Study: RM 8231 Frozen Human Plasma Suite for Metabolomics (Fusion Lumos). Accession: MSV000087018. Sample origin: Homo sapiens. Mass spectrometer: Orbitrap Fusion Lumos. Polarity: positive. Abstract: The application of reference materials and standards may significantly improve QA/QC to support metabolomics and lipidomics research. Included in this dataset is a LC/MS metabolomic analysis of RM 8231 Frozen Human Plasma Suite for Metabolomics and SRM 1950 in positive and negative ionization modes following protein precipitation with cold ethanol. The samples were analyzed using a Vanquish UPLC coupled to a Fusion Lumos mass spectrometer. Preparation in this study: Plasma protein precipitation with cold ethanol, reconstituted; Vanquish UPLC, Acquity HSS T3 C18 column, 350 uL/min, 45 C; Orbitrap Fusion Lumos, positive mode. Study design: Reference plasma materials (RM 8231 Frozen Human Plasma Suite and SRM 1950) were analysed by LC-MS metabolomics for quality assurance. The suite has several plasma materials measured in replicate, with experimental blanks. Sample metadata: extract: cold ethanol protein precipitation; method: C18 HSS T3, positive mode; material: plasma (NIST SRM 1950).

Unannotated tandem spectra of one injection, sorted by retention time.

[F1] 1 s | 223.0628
69.0694 40
73.0460 205
84.9590 49
91.0564 218
93.0692 42
95.0845 42
191.0003 60
192.9630 53
207.0319 175
209.0105 999
223.0631 131

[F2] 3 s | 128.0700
53.0382 74
54.0334 78
55.0175 45
55.0538 272
56.0490 56
57.0443 140
65.0381 46
67.0411 145
68.0489 47
70.0646 688
71.0486 45
80.0488 99
82.0644 999
86.0593 48
100.0749 565
102.0458 42
110.0592 144
128.0700 471

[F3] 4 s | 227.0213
55.0538 142
56.9645 77
57.0695 118
67.0538 90
69.0696 120
71.0849 53
72.9690 46
81.0693 87
83.0848 58
84.9591 94
93.0530 58
95.0848 65
97.1000 66
107.0850 78
121.1001 61
129.0691 65
184.9552 150
202.9671 124
212.9500 94
227.0205 999

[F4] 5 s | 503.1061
73.0462 366
74.0458 59
91.0567 471
107.9662 88
149.0440 354
150.0439 109
167.0546 899
168.0549 301
239.0937 188
240.0941 87
281.0512 110
282.0512 116
283.0283 70
299.0607 781
300.0613 999
335.4013 43
344.9757 275
345.9754 401
359.0267 104
360.0296 158
415.0379 70
416.0350 212

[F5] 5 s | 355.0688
72.0803 146
73.0462 627
74.0458 113
74.0498 76
91.0567 999
92.0563 160
268.9773 50
269.9774 138
285.0085 215
286.0092 629
311.2933 68

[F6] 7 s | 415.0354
73.0461 659
91.0565 920
313.2034 106
326.9656 87
331.2135 44
344.9750 999
415.0346 213

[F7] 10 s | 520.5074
73.0462 382
91.0567 473
149.0442 385
167.0545 741
168.0558 160
225.0410 94
239.0941 113
264.2672 246
280.2636 127
281.0505 121
282.0499 117
283.0277 92
284.0298 86
299.0605 999
300.0612 905
301.0587 435
344.9761 188
345.9748 272
346.9716 114
416.0367 133
502.4974 183
520.5056 98

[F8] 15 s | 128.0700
53.0382 70
54.0335 84
54.0416 44
55.0174 47
55.0538 322
56.0491 49
57.0443 129
65.0381 63
67.0412 138
68.0490 81
70.0646 718
71.0486 51
80.0488 103
82.0645 999
86.0051 44
86.0594 45
100.0750 582
102.0457 51
110.0593 144
128.0701 494

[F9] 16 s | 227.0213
55.0538 219
56.9644 85
57.0696 127
69.0694 178
81.0692 142
83.0849 146
84.9591 103
92.0083 62
95.0849 70
105.0691 73
111.8884 75
166.9446 190
180.9605 77
184.9548 93
209.0103 179
210.9897 245
211.0087 161
227.0204 999

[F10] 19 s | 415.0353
73.0461 678
91.0565 910
313.2050 93
326.9662 70
331.2142 56
344.9753 999
415.0352 211

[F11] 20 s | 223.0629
55.0538 584
57.0331 322
57.0694 737
67.0536 769
69.0694 637
71.0485 408
71.0849 490
81.0692 999
83.0849 355
84.9590 862
91.0565 883
93.0688 500
95.0483 433
95.0848 922
105.0327 349
109.1007 362
169.1004 578
183.1167 263
207.0324 854
209.0118 306

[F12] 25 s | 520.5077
73.0462 387
91.0566 411
149.0439 300
167.0545 718
168.0550 195
169.0514 85
225.0414 98
239.0942 119
264.2671 222
280.2622 98
281.0499 109
282.0512 99
283.0290 90
299.0606 999
300.0612 852
301.0583 408
344.9749 163
345.9756 211
346.9732 133
360.0285 101
416.0341 121
502.4974 126

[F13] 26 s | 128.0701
53.0382 93
54.0334 68
55.0174 54
55.0538 299
56.0490 40
57.0443 125
58.0646 46
65.0380 65
67.0411 154
68.0488 49
70.0645 587
80.0487 101
82.0644 999
86.0592 49
100.0749 524
110.0591 132
128.0701 449

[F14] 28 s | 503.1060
73.0465 244
91.0569 313
149.0444 305
167.0548 725
239.0940 160
281.0507 115
283.0293 77
299.0607 999
344.9749 313
359.0273 116
415.0351 142

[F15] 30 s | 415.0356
73.0461 611
91.0565 874
313.2036 81
326.9659 83
331.2151 40
344.9751 999
415.0354 248

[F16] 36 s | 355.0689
72.0803 148
73.0462 681
74.0458 122
74.0499 57
91.0567 999
92.0563 166
269.9780 125
285.0085 214
286.0092 675
311.2946 64

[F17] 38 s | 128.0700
53.0382 82
54.0335 81
55.0175 52
55.0538 302
57.0443 128
65.0381 58
67.0412 151
68.0489 53
70.0646 673
71.0485 51
80.0488 100
82.0645 999
86.0593 45
100.0750 557
102.0457 55
110.0593 145
128.0702 434

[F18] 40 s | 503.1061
73.0465 270
91.0569 292
149.0443 274
167.0548 654
239.0939 177
281.0508 114
283.0293 58
299.0605 999
344.9751 328
359.0273 132
415.0349 155

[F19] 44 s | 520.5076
73.0461 384
91.0565 458
149.0439 323
150.0437 83
167.0545 699
168.0551 152
225.0416 90
239.0937 135
240.0947 94
264.2678 196
281.0499 125
282.0509 115
299.0607 999
300.0613 894
301.0586 369
344.9753 213
345.9762 205
346.9741 137
360.0286 110
416.0368 118
502.4973 112
520.5088 111

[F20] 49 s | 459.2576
170.0790 52
235.0077 831
253.0183 999
253.0470 97

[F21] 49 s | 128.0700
53.0382 62
54.0334 69
54.0415 42
55.0175 57
55.0538 296
56.0490 49
57.0443 136
65.0381 54
67.0411 158
68.0489 57
70.0646 632
80.0488 105
82.0644 999
86.0594 55
100.0749 549
102.0458 49
110.0592 131
128.0701 471

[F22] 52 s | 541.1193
64.9771 273
90.9761 30
132.9864 31
158.9634 37
200.9515 351
226.9504 39
336.9255 30
541.1188 999

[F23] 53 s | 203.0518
55.0539 108
67.0538 69
81.0693 73
91.0537 89
95.0848 91
105.0691 77
119.0845 87
133.1007 51
165.9225 58
175.7891 49
197.8745 51
203.0516 999

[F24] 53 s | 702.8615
90.9762 432
158.9635 475
226.9506 999
362.9248 92

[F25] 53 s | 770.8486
90.9762 417
158.9635 454
226.9508 999
294.9382 42
362.9253 142

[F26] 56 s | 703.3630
90.9763 445
158.9636 466
226.9509 999
362.9256 90

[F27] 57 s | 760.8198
80.9472 999
82.9443 223
90.9761 157
96.9210 299
98.9184 117
138.9054 62
140.9030 67
196.8643 339
198.8613 191
206.8929 480
208.8903 213
216.9216 325
254.8230 510
256.8198 442
264.8512 269
266.8487 176
272.7945 90
372.7374 84
380.7684 89
382.7668 149
390.7980 77
440.7233 68

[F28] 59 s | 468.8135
80.9472 590
96.9210 999
98.9183 986
108.0291 164
112.8947 168
114.8921 180
116.0186 181
120.0024 317
177.0235 505
177.0601 241
194.8794 180
216.9224 136
345.3291 168

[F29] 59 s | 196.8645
80.9472 999
137.0677 250
138.0517 248
162.0629 98
179.0894 295
180.0734 136

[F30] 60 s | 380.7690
80.9473 265
173.0291 70
191.0396 999
195.9951 101
207.0136 75
213.0216 281
231.0321 173

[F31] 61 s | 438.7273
80.9472 81
173.0291 55
191.0395 999
207.0134 231
213.0216 185
231.0323 101
381.0730 323

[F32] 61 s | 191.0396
62.9813 178
173.0289 298
191.0394 999

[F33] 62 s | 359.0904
57.0694 49
73.0462 309
91.0566 443
173.0285 47
191.0395 999
342.9974 117
344.9757 64

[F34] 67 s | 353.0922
62.9816 119
104.0079 58
116.9920 118
158.0184 118
171.0500 63
175.0212 73
191.0398 163
215.0398 98
233.0503 999

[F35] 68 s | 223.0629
56.9643 214
61.0391 999
67.0538 41
73.0462 148
91.0567 124
98.9746 66
131.0008 158
149.0113 324
167.0212 65
207.0326 97
209.0108 599
223.0634 54

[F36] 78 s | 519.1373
73.0461 179
91.0565 220
149.0439 187
167.0544 416
223.0627 54
225.0423 59
239.0939 86
281.0508 123
283.0291 69
299.0606 999
344.9753 227
359.0269 81
415.0362 87

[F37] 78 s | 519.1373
73.0462 311
91.0567 371
149.0441 287
150.0443 65
167.0545 602
168.0551 179
225.0424 67
239.0953 111
240.0942 79
264.2672 270
280.2622 120
281.0518 77
282.0517 80
284.0296 67
299.0607 932
300.0613 999
344.9754 164
345.9767 208
359.0293 80
360.0296 97
416.0355 132
502.4983 143

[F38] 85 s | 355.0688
72.0802 226
73.0462 768
74.0458 154
74.0498 54
90.0910 48
91.0567 999
92.0562 178
269.9781 170
285.0089 270
286.0093 675
311.2955 77

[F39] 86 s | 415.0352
73.0461 673
91.0565 995
313.2032 57
326.9652 85
344.9750 999
415.0349 205

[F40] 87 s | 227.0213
55.0537 205
56.9644 103
57.0694 168
58.0410 56
67.0537 112
69.0692 161
70.0647 72
83.0849 102
93.0690 102
97.1006 107
135.0131 67
192.9805 80
209.0104 151
210.9897 199
211.0088 156
227.0205 999

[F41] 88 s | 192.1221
58.9946 756
86.9893 433
88.0387 569
100.0208 994
101.0049 62
104.9998 328
128.0157 46
128.9997 85
146.0262 999

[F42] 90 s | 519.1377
73.0463 208
91.0567 222
149.0439 225
167.0546 433
223.0625 50
225.0422 78
239.0933 105
281.0505 108
283.0291 73
299.0603 999
344.9749 225
359.0267 83
415.0343 88

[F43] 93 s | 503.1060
73.0465 252
91.0569 289
149.0443 327
162.0495 100
167.0548 620
239.0940 152
281.0508 100
283.0296 83
299.0606 999
344.9751 277
359.0271 128
415.0343 168
418.1754 64

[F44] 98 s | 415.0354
73.0460 577
91.0565 999
326.9673 79
344.9753 973
415.0355 191

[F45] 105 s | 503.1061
73.0465 277
91.0569 310
149.0443 309
167.0547 679
221.0836 49
239.0939 161
281.0505 104
283.0286 71
299.0604 999
344.9747 331
359.0267 130
415.0345 147

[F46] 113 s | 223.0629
56.9644 42
73.0462 201
91.0566 181
169.0340 40
191.0007 67
207.0323 138
209.0106 999
223.0629 90

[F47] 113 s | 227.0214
55.0538 308
56.9644 179
57.0694 173
67.0537 84
69.0693 169
81.0692 142
83.0849 139
93.0692 103
95.0848 125
107.0849 97
125.9565 84
143.0854 120
154.9064 114
209.0103 164
210.9904 270
211.0100 132
227.0201 999

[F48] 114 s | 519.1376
73.0461 177
91.0565 222
149.0439 192
167.0544 415
194.0210 94
223.0622 47
225.0419 51
239.0938 97
281.0508 113
283.0290 74
299.0606 999
344.9754 232
359.0275 75
415.0357 87

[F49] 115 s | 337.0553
56.9646 573
69.0696 44
81.0694 65
85.9909 110
112.0064 405
114.0221 158
130.0169 194
132.0327 102
162.0253 395
180.0358 320
188.0047 52
206.0150 675
224.0254 999
242.0359 78
292.0334 63
337.0545 220

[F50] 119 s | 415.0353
73.0461 656
91.0565 935
313.2028 63
326.9657 71
344.9751 999
415.0353 186

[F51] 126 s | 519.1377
73.0464 200
91.0569 231
149.0442 200
167.0548 436
223.0630 51
225.0417 76
239.0940 108
281.0508 105
283.0296 57
299.0608 999
344.9756 222
359.0274 93
415.0352 95

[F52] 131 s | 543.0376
169.0350 147
199.0132 54
206.9845 49
217.0236 47
224.9926 211
243.0029 733
261.0134 450
288.9986 42
307.0088 153
322.0194 53
323.0043 44
325.0193 99
332.0042 411
350.0145 827
368.0251 140
375.0098 975
375.9941 68
393.0202 999

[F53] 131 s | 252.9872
201.0459 53
227.0251 268
245.0356 999

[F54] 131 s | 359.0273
57.0696 59
73.0464 505
91.0568 586
126.0292 53
191.0167 56
201.0461 98
209.0154 59
227.0251 410
245.0356 999
252.0207 179
265.0527 58
270.0306 97
309.0410 90
316.0275 63
324.9859 91
334.0368 502
341.0177 67
342.9957 119
344.9754 104
352.0473 164
359.0279 792

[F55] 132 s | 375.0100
56.9643 54
72.0801 50
156.0074 51
169.0347 205
181.9859 91
199.0130 62
199.9967 90
200.9991 54
217.0238 69
218.0071 55
224.9922 201
225.9947 144
243.0026 999
244.0048 791
261.0132 725
262.0154 696
308.0111 146
326.0218 114
333.0067 240
350.0167 77
351.0164 639
369.0266 97

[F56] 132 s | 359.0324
57.0696 48
73.0464 338
91.0568 429
126.0292 65
191.0169 63
201.0463 97
209.0157 57
227.0254 376
245.0359 999
252.0206 188
265.0526 53
270.0313 104
306.0425 50
309.0419 95
316.0272 73
324.9861 68
334.0372 513
341.0180 44
342.9966 73
344.9759 62
352.0478 224
359.0289 634

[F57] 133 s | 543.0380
169.0347 206
224.9921 230
225.9952 80
243.0027 808
244.0052 349
261.0134 544
262.0154 223
307.0097 130
308.0113 159
325.0182 82
326.0211 73
332.0043 327
333.0064 338
350.0148 506
351.0170 702
368.0252 125
369.0279 159
375.0103 499
376.0121 999
376.9960 76
393.0200 490
394.0226 990

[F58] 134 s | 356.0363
72.0802 174
73.0463 748
74.0458 135
74.0498 64
90.0908 45
91.0568 999
92.0563 140
92.0613 47
141.0398 105
152.0087 49
169.0352 857
224.9923 42
243.0037 232
261.0142 119
268.9790 65
269.9781 159
285.0097 258
286.0102 661
311.2935 68
332.0056 50
350.0164 105

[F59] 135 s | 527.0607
85.0539 51
98.0680 48
119.1063 55
163.1242 57
198.2245 52
246.0364 97
253.0231 62
253.7617 57
332.0096 219
334.0366 150
335.0385 444
353.0483 134
359.0344 107
360.0338 374
367.8930 61
373.0094 223
377.0445 259
378.0447 999
398.9899 369
472.2185 60
476.7195 60

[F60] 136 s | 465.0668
140.0014 361
158.0119 411
167.9965 76
176.0224 79
186.0069 605
204.0173 999
222.0279 299
261.0133 102
269.0435 123
283.0348 44
287.0542 109
297.0403 56
308.0294 210
311.0286 57
315.0492 514
326.0398 187
336.0244 105
354.0347 710
372.0447 66
